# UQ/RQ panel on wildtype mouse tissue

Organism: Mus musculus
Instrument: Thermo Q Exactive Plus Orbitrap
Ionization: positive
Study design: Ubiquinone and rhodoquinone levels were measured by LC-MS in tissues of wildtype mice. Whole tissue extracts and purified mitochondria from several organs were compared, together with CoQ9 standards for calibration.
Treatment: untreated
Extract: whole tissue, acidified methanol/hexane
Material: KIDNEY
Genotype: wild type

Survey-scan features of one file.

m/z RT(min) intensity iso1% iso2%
902.592 10.09 3.2e4 - -
764.814 10.09 2.8e4 - -
690.498 10.09 2.2e4 - -
877.569 10.10 2.8e4 - -
844.446 10.10 2.7e4 - -
880.426 10.10 2.5e4 - -
874.494 10.10 2.3e4 - -
864.446 10.10 3.8e4 - -
860.538 10.10 2.3e4 - -
900.572 10.10 3.8e4 - -
804.489 10.10 2.2e4 - -
891.466 10.10 1.8e4 - -
864.435 10.11 3.5e4 - -
745.561 10.11 3.5e4 - -
746.576 10.11 2.9e4 - -
690.496 10.11 2.0e4 - -
854.402 10.12 3.2e4 - -
848.462 10.12 3.5e4 - -
690.512 10.12 2.2e4 - -
850.485 10.12 2.1e4 - -
856.429 10.12 2.0e4 - -
885.541 10.13 2.6e4 - -
779.472 10.13 1.8e4 - -
876.562 10.13 5.3e4 - -
778.574 10.13 4.4e4 - -
901.575 10.13 2.6e4 - -
858.531 10.13 1.9e4 - -
790.234 10.13 1.9e4 - -
880.426 10.14 2.1e4 - -
778.596 10.14 3.9e4 - -
901.559 10.14 1.7e4 - -
885.564 10.15 3.0e4 - -
746.578 10.15 2.9e4 - -
849.471 10.15 2.1e4 - -
779.579 10.15 2.0e4 - -
740.302 10.16 2.0e4 - -
771.534 10.16 2.6e4 - -
689.559 10.16 2.5e4 - -
764.748 10.16 2.0e4 - -
833.588 10.17 2.9e4 - -
